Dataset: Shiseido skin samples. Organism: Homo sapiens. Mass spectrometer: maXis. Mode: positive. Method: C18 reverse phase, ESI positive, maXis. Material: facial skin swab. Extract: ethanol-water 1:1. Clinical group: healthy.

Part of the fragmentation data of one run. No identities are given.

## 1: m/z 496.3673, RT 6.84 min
227.200 = 100; 228.203 = 16; 479.361 = 5; 103.074 = 4

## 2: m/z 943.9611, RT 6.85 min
812.964 = 100; 881.592 = 67; 427.208 = 59; 618.917 = 59; 506.832 = 59; 345.203 = 57; 403.241 = 56; 723.374 = 54; 644.362 = 53; 815.429 = 51

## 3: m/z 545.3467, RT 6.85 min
239.147 = 100; 542.351 = 55; 298.865 = 52; 504.154 = 50; 543.397 = 49; 498.481 = 46; 498.988 = 45; 233.013 = 43; 452.429 = 42; 195.138 = 41

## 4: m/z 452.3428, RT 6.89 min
227.200 = 100; 228.202 = 14; 435.330 = 5

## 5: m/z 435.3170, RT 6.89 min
227.201 = 100; 228.201 = 20; 147.100 = 11; 303.873 = 5; 229.207 = 5; 188.158 = 5

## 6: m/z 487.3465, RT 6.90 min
273.906 = 100; 99.079 = 98; 428.829 = 98; 337.204 = 92; 398.344 = 83; 233.069 = 76; 430.353 = 74; 397.887 = 70; 175.112 = 69; 485.385 = 69

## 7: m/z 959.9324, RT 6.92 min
422.109 = 100; 595.762 = 94; 701.479 = 90; 315.211 = 87; 278.151 = 82; 183.114 = 74; 99.044 = 72; 247.087 = 67; 957.993 = 67; 776.527 = 66

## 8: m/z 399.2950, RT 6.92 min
184.067 = 100; 397.244 = 62; 340.191 = 58; 397.383 = 50; 331.896 = 48; 247.079 = 47; 369.178 = 44; 396.734 = 27; 116.126 = 16

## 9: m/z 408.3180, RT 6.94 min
227.200 = 100; 228.205 = 33; 215.208 = 6; 386.886 = 6; 301.206 = 5; 189.046 = 5; 317.173 = 5; 270.082 = 5; 233.930 = 4

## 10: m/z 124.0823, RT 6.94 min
124.087 = 100; 123.090 = 18

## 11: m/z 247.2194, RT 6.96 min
229.216 = 100; 95.084 = 19; 230.208 = 19; 117.089 = 10; 124.085 = 9; 225.083 = 8; 211.207 = 8; 97.091 = 6; 181.178 = 6; 173.152 = 6

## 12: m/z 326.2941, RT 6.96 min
303.185 = 100; 267.165 = 69; 321.201 = 51; 136.116 = 34; 121.104 = 32; 285.165 = 29; 209.187 = 24; 322.740 = 20

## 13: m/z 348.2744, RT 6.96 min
339.897 = 100; 321.196 = 76; 140.035 = 70; 251.243 = 58; 133.085 = 57; 304.191 = 54; 331.302 = 54; 306.878 = 50; 216.887 = 47; 303.183 = 45

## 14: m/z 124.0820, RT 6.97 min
124.085 = 100; 124.041 = 38; 123.094 = 28; 124.106 = 20

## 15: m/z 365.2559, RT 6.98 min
227.198 = 100; 347.279 = 35; 280.927 = 25; 348.235 = 24; 331.213 = 23; 268.171 = 21; 322.196 = 21; 303.178 = 19; 308.906 = 19; 326.160 = 19

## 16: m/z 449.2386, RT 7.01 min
369.296 = 100; 370.296 = 29; 339.223 = 10; 411.365 = 9; 368.873 = 8; 235.003 = 7; 379.221 = 7; 381.271 = 7; 394.236 = 7; 167.078 = 7

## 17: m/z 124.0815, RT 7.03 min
124.089 = 100; 123.091 = 32

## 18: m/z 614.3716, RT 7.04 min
255.229 = 100; 256.236 = 47; 185.058 = 30; 612.387 = 26; 179.099 = 25; 612.829 = 23; 306.363 = 22; 93.070 = 21; 608.311 = 20; 107.083 = 20

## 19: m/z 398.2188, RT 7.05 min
149.024 = 100; 240.100 = 58; 233.113 = 36; 296.125 = 30; 268.104 = 20; 266.079 = 20; 269.110 = 17; 252.067 = 17; 239.091 = 16; 224.069 = 14

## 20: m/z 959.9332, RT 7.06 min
615.412 = 100; 869.540 = 99; 273.181 = 90; 799.499 = 86; 910.711 = 85; 886.498 = 81; 273.213 = 80; 275.159 = 75; 269.199 = 75; 837.115 = 75

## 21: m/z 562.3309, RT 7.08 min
255.231 = 100; 256.239 = 17; 559.864 = 16; 560.375 = 16; 559.339 = 10; 103.073 = 8; 151.084 = 7; 257.236 = 6; 148.105 = 6; 377.213 = 5

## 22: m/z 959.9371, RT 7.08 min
335.212 = 100; 561.303 = 97; 311.298 = 87; 475.135 = 87; 603.683 = 82; 664.246 = 82; 429.261 = 77; 698.684 = 77; 234.083 = 75; 861.243 = 74

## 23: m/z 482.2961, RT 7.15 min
255.232 = 100; 256.236 = 14; 133.085 = 13; 147.103 = 13; 177.109 = 8; 206.136 = 6; 103.072 = 4; 137.133 = 4; 219.217 = 4; 127.150 = 4

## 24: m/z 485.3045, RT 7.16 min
255.230 = 100; 256.231 = 10; 147.098 = 8; 133.081 = 7; 103.075 = 6; 255.278 = 6; 482.818 = 5; 211.210 = 5

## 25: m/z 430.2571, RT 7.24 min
255.230 = 100; 256.231 = 52; 127.147 = 31; 173.093 = 27; 290.894 = 27; 187.097 = 25; 255.261 = 24; 130.056 = 23; 207.049 = 22; 164.154 = 21

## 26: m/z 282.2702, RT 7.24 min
237.103 = 100; 252.950 = 100; 247.246 = 98; 191.175 = 91; 113.129 = 81; 179.181 = 79; 125.096 = 62; 181.161 = 61; 248.252 = 60; 167.130 = 51

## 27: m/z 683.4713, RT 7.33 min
255.230 = 100; 256.238 = 20; 103.076 = 10; 147.101 = 5

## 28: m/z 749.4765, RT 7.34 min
734.439 = 100; 393.292 = 91; 649.893 = 86; 391.353 = 80; 295.099 = 75; 371.248 = 73; 413.905 = 71; 669.756 = 69; 562.117 = 67; 747.492 = 66

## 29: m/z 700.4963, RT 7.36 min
255.228 = 100; 695.697 = 23; 377.415 = 23; 103.074 = 22; 572.241 = 21; 279.240 = 21; 495.800 = 20; 540.321 = 19; 683.291 = 18; 256.252 = 17

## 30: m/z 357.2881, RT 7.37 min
265.252 = 100; 248.244 = 26; 337.204 = 22; 357.291 = 22; 220.926 = 19; 355.262 = 17; 339.385 = 16; 355.226 = 15; 335.125 = 14; 247.248 = 14

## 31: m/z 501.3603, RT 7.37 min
499.376 = 100; 498.280 = 27; 458.945 = 22; 309.154 = 16; 464.841 = 16; 333.245 = 15; 279.129 = 15; 266.260 = 14; 443.236 = 14; 446.913 = 14

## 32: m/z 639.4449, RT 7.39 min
255.233 = 100; 256.237 = 54; 147.101 = 28; 311.290 = 19; 637.328 = 17; 131.105 = 15; 101.058 = 15; 617.397 = 14; 111.079 = 14; 263.066 = 13

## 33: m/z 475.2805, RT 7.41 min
363.172 = 100; 251.053 = 67; 307.111 = 65; 419.238 = 60; 420.229 = 24; 252.044 = 22; 473.335 = 20; 147.109 = 20; 257.246 = 20; 455.256 = 19

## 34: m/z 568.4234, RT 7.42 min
255.231 = 100; 256.235 = 16

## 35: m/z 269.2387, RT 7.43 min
251.236 = 100; 233.226 = 83; 163.151 = 44; 153.127 = 28; 85.104 = 26; 130.091 = 23; 167.142 = 23; 135.121 = 23; 101.060 = 22; 171.146 = 22

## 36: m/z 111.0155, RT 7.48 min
109.018 = 100; 97.010 = 87; 102.943 = 66; 99.013 = 64; 100.009 = 47; 99.078 = 14

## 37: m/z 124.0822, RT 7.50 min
124.086 = 100; 123.089 = 28; 123.057 = 11

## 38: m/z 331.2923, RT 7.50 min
327.241 = 100; 125.135 = 94; 272.236 = 82; 218.871 = 81; 167.128 = 80; 314.302 = 71; 203.054 = 69; 175.022 = 68; 247.128 = 66; 292.836 = 64

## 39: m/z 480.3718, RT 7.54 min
255.232 = 100; 256.239 = 13; 317.207 = 4

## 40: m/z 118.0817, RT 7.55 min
118.085 = 100; 99.512 = 16; 100.023 = 10

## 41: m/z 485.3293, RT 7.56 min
313.274 = 100; 441.066 = 51; 213.112 = 49; 397.300 = 49; 167.068 = 41; 483.368 = 36; 442.782 = 35; 357.170 = 31; 412.305 = 28; 344.115 = 25

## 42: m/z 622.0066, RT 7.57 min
620.395 = 100; 540.004 = 78; 457.976 = 62; 178.112 = 52; 325.165 = 50; 165.962 = 47; 191.179 = 44; 97.099 = 41; 525.312 = 41; 223.146 = 37

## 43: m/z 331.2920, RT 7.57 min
313.201 = 100; 150.083 = 67; 162.909 = 67; 221.006 = 65; 295.284 = 59; 314.294 = 57; 276.887 = 56; 295.191 = 44; 310.857 = 22

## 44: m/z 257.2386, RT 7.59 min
89.067 = 100; 187.167 = 92; 176.084 = 85; 205.174 = 85; 239.881 = 80; 201.182 = 76; 90.972 = 64; 191.180 = 62; 233.143 = 62; 233.902 = 62

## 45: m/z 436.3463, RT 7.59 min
255.229 = 100; 256.230 = 50; 419.348 = 35; 214.178 = 32; 160.052 = 23; 99.040 = 22; 109.103 = 20; 434.305 = 17; 189.013 = 17; 417.074 = 17

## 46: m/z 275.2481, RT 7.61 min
257.249 = 100; 103.075 = 20; 258.254 = 15; 258.217 = 7; 139.108 = 6; 97.099 = 6; 273.163 = 5; 259.250 = 5; 122.097 = 5; 177.145 = 4

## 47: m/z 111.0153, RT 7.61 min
83.924 = 100

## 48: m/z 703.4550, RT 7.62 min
701.477 = 100; 562.366 = 40; 335.234 = 21; 448.138 = 18; 701.390 = 18; 429.392 = 18; 246.110 = 17; 417.181 = 16; 591.373 = 16; 246.939 = 15

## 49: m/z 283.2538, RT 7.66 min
247.242 = 100; 265.246 = 94; 157.120 = 73; 111.074 = 70; 121.099 = 61; 195.172 = 55; 135.112 = 47; 137.135 = 46; 248.245 = 43; 205.195 = 42

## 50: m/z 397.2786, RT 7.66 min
132.097 = 100; 153.021 = 92; 184.988 = 92; 173.141 = 77; 361.158 = 72; 193.944 = 71; 349.837 = 69; 177.012 = 67; 226.115 = 67; 359.224 = 67

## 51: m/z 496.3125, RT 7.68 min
387.886 = 100; 414.251 = 95; 450.255 = 75; 481.356 = 71; 479.372 = 66; 127.147 = 65; 373.708 = 60; 468.104 = 41; 303.944 = 30; 358.820 = 29

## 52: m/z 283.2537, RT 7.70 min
265.253 = 100; 247.241 = 96; 157.122 = 22; 181.156 = 21; 163.148 = 21; 153.127 = 19; 227.205 = 19; 143.109 = 18; 95.084 = 18; 199.167 = 18

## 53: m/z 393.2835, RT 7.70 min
317.212 = 100; 189.002 = 88; 391.292 = 85; 354.199 = 84; 371.805 = 71; 176.068 = 70; 312.186 = 64; 347.168 = 62; 327.229 = 57; 167.032 = 51

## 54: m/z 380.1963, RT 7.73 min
357.194 = 100; 359.191 = 48; 189.002 = 38; 357.231 = 30; 337.184 = 26; 232.072 = 24; 339.183 = 23; 358.207 = 22; 267.085 = 19; 203.016 = 17

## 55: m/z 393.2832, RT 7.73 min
185.999 = 100; 353.281 = 79; 236.864 = 74; 164.955 = 25; 384.176 = 25

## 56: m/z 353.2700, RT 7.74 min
353.274 = 100; 331.297 = 37; 95.016 = 23; 279.177 = 23; 218.918 = 23; 351.291 = 20; 313.284 = 11; 351.255 = 7; 180.795 = 5

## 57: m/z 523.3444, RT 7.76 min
521.346 = 100; 189.110 = 49; 505.306 = 40; 209.083 = 39; 520.424 = 39; 327.221 = 38; 507.995 = 37; 520.368 = 36; 326.297 = 35; 271.276 = 34

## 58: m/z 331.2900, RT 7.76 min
280.919 = 100; 163.109 = 88; 286.075 = 84; 273.147 = 65; 249.887 = 59; 329.226 = 55; 206.165 = 54; 254.873 = 37; 222.013 = 18

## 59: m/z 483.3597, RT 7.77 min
481.362 = 100; 465.354 = 17; 481.257 = 14; 374.272 = 12; 481.293 = 12; 79.051 = 10; 398.238 = 9; 137.130 = 9; 347.182 = 9; 219.030 = 9

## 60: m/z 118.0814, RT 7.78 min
91.070 = 100; 94.991 = 100

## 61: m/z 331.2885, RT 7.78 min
149.137 = 100; 221.056 = 87; 205.165 = 78; 313.287 = 77; 315.222 = 27

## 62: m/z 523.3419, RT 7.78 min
366.308 = 100; 255.228 = 93; 154.087 = 91; 250.915 = 87; 162.860 = 86; 294.847 = 82; 359.042 = 73; 507.488 = 69; 313.271 = 66; 521.385 = 66

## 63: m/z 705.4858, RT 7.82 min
703.502 = 100; 133.085 = 77; 702.473 = 74; 237.168 = 61; 702.566 = 52; 117.095 = 51; 490.802 = 51; 600.254 = 47; 538.749 = 46; 203.143 = 45

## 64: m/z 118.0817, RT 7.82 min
118.084 = 100

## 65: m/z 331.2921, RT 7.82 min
313.297 = 100; 79.024 = 87; 184.894 = 81; 329.232 = 79; 224.884 = 75; 288.931 = 74; 261.226 = 69; 286.861 = 63; 329.162 = 50; 314.298 = 46

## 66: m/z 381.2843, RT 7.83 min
363.306 = 100; 201.165 = 99; 169.098 = 87; 379.221 = 79; 302.789 = 76; 249.043 = 73; 161.136 = 72; 235.144 = 72; 379.323 = 51; 350.819 = 47

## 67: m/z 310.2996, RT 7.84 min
291.282 = 100; 292.827 = 95; 291.228 = 92; 214.828 = 84; 173.129 = 74; 179.139 = 71; 248.867 = 63; 236.879 = 61; 292.278 = 44; 281.067 = 18

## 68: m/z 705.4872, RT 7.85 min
703.495 = 100; 702.479 = 65; 702.421 = 61; 343.095 = 51; 455.749 = 51; 96.086 = 46; 571.362 = 46; 223.127 = 45; 686.358 = 45; 116.097 = 42

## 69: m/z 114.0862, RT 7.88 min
114.088 = 100

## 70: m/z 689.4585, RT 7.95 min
687.501 = 100; 507.295 = 98; 366.187 = 94; 660.763 = 84; 394.217 = 79; 596.705 = 76; 578.684 = 74; 363.244 = 70; 392.329 = 66; 582.707 = 64

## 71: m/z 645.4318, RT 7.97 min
114.025 = 100; 643.506 = 71; 583.573 = 69; 590.561 = 68; 363.265 = 66; 474.746 = 59; 344.262 = 58; 398.792 = 57; 625.884 = 57; 451.845 = 55

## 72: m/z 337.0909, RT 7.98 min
171.021 = 100; 260.237 = 92; 319.267 = 92; 242.956 = 91; 335.212 = 89; 205.859 = 73; 335.302 = 67; 272.030 = 58; 184.162 = 44; 244.846 = 35

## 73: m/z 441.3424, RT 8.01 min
179.038 = 100; 427.181 = 91; 235.951 = 84; 181.917 = 76; 127.073 = 71; 423.371 = 70; 439.349 = 67; 423.239 = 60; 179.141 = 48; 425.377 = 45

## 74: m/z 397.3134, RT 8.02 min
323.005 = 100; 111.116 = 90; 373.237 = 78; 208.990 = 74; 334.826 = 66; 212.075 = 52; 252.094 = 44; 310.309 = 44

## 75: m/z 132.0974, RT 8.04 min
132.100 = 100; 86.096 = 52; 100.011 = 52; 111.019 = 43; 124.969 = 33; 116.875 = 15

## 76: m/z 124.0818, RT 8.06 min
124.085 = 100; 83.061 = 8; 93.954 = 5

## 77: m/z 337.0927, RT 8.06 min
199.938 = 100; 179.151 = 88; 137.130 = 75; 270.120 = 72; 335.292 = 67; 273.268 = 65; 317.214 = 62; 334.791 = 60; 159.113 = 58; 319.882 = 26

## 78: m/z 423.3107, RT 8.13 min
389.061 = 100; 386.025 = 81; 157.081 = 69; 363.070 = 68; 257.940 = 67; 405.236 = 64; 348.902 = 48; 312.868 = 38; 394.817 = 32; 364.069 = 29

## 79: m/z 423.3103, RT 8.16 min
379.216 = 100; 397.233 = 43; 287.948 = 40; 282.856 = 33; 263.897 = 33; 336.081 = 28; 255.090 = 27; 207.124 = 27; 176.147 = 22; 326.868 = 22

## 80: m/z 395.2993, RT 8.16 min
393.299 = 100; 253.125 = 51; 135.008 = 49; 353.286 = 49; 151.159 = 44; 359.813 = 43; 367.190 = 39; 379.806 = 34; 322.805 = 31; 200.002 = 11

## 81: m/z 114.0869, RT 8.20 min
114.089 = 100; 85.088 = 11

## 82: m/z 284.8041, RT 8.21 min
207.210 = 100; 99.115 = 83; 269.268 = 82; 98.960 = 78; 181.159 = 74; 80.947 = 72; 281.899 = 67; 283.263 = 53

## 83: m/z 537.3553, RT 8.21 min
371.279 = 100; 372.290 = 75; 307.127 = 51; 512.705 = 51; 184.890 = 50; 235.134 = 37; 395.299 = 36; 264.255 = 35; 298.268 = 31; 237.107 = 26

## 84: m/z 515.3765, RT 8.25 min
371.281 = 100; 372.281 = 29; 497.375 = 23; 373.292 = 12; 141.090 = 9; 227.168 = 8; 164.909 = 8; 389.298 = 7; 420.376 = 6; 374.390 = 5

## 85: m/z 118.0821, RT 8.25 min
118.085 = 100; 108.884 = 5

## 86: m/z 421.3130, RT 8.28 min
138.090 = 100; 242.846 = 84; 162.906 = 72; 93.068 = 71; 374.876 = 64; 184.896 = 21; 87.106 = 19; 150.810 = 19; 248.285 = 19; 157.120 = 13

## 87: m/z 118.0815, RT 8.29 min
118.084 = 100; 106.518 = 15; 79.478 = 3

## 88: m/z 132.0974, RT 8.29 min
132.101 = 100; 111.018 = 67; 112.016 = 46; 115.965 = 33; 86.108 = 29; 118.962 = 25; 116.974 = 25

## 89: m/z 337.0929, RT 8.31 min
107.071 = 100; 282.844 = 45; 166.909 = 15

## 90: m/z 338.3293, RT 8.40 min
321.317 = 100; 322.313 = 25; 149.131 = 22; 268.259 = 22; 320.332 = 18; 114.090 = 15; 190.899 = 15; 125.133 = 14; 123.119 = 13; 142.124 = 13

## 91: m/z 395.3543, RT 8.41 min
157.097 = 100; 149.137 = 88; 226.953 = 67; 112.119 = 64; 215.179 = 64; 176.154 = 59; 134.106 = 55; 213.173 = 49; 393.228 = 47; 393.297 = 47

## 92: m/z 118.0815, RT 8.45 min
109.367 = 100; 115.893 = 100

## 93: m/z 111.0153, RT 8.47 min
100.010 = 100; 108.111 = 16

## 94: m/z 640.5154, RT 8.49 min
637.755 = 100; 190.906 = 99; 90.973 = 75; 89.056 = 70; 177.112 = 60; 322.181 = 60; 508.118 = 60; 89.073 = 55; 197.041 = 55; 470.892 = 54

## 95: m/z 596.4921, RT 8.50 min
579.482 = 100; 239.144 = 41; 310.305 = 37; 417.116 = 36; 95.084 = 34; 367.108 = 34; 580.494 = 33; 147.994 = 31; 385.362 = 29; 300.816 = 28

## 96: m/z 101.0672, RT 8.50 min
101.068 = 100; 97.084 = 4

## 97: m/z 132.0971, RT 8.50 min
132.099 = 100; 86.094 = 20; 116.976 = 18; 126.968 = 12

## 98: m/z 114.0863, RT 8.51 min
114.090 = 100; 97.165 = 2

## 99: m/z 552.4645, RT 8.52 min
535.458 = 100; 341.345 = 36; 133.082 = 36; 296.248 = 32; 550.242 = 32; 527.995 = 30; 293.011 = 30; 169.118 = 28; 161.117 = 27; 536.448 = 27

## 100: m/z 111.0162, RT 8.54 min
100.009 = 100; 111.019 = 39

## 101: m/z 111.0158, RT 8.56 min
88.002 = 100; 106.015 = 76; 109.019 = 68; 97.007 = 22

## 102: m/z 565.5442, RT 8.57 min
282.278 = 100; 310.306 = 75; 299.311 = 50; 311.310 = 20; 225.159 = 15; 309.319 = 15; 281.297 = 13; 327.334 = 12; 239.199 = 10; 446.711 = 8

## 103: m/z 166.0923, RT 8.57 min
124.085 = 100; 107.063 = 60; 148.084 = 52

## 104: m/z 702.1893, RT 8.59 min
371.104 = 100; 446.117 = 71; 355.071 = 64; 299.062 = 62; 445.112 = 54; 297.079 = 48; 281.047 = 36; 359.030 = 35; 518.339 = 35; 223.064 = 34

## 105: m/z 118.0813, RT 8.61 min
118.085 = 100

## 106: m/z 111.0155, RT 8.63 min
99.945 = 100; 92.945 = 44

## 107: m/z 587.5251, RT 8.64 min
227.195 = 100; 421.239 = 98; 278.899 = 91; 585.410 = 84; 253.004 = 79; 443.728 = 75; 319.149 = 71; 519.956 = 68; 344.782 = 64; 585.938 = 56

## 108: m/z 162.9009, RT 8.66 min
162.900 = 100; 145.056 = 63

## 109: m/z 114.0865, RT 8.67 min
114.090 = 100; 106.724 = 3

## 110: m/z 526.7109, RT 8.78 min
190.905 = 100; 208.911 = 32; 192.897 = 28; 285.813 = 24; 209.913 = 22; 215.067 = 21; 466.917 = 19; 198.878 = 19; 334.231 = 19; 342.769 = 18

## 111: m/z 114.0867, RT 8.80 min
114.092 = 100; 113.065 = 27; 114.071 = 23; 114.027 = 11

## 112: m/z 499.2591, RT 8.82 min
304.822 = 100; 482.369 = 55; 284.824 = 53; 316.018 = 45; 107.966 = 45; 404.887 = 38; 479.299 = 34; 367.170 = 33; 249.104 = 32; 302.838 = 31

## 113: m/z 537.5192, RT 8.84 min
282.282 = 100; 283.282 = 30; 299.306 = 26; 281.293 = 18; 109.103 = 5

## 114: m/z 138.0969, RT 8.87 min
121.080 = 100; 120.961 = 74; 96.050 = 17; 129.882 = 17

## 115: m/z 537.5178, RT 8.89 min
282.279 = 100; 283.282 = 27; 299.305 = 24; 281.292 = 21

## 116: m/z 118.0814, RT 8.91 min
94.520 = 100; 103.769 = 100

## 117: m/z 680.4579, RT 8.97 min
663.449 = 100; 551.326 = 64; 495.268 = 59; 664.455 = 50; 439.206 = 46; 383.138 = 42; 607.392 = 32; 327.074 = 31; 552.358 = 26; 608.383 = 20

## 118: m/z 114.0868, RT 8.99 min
114.089 = 100; 82.240 = 4
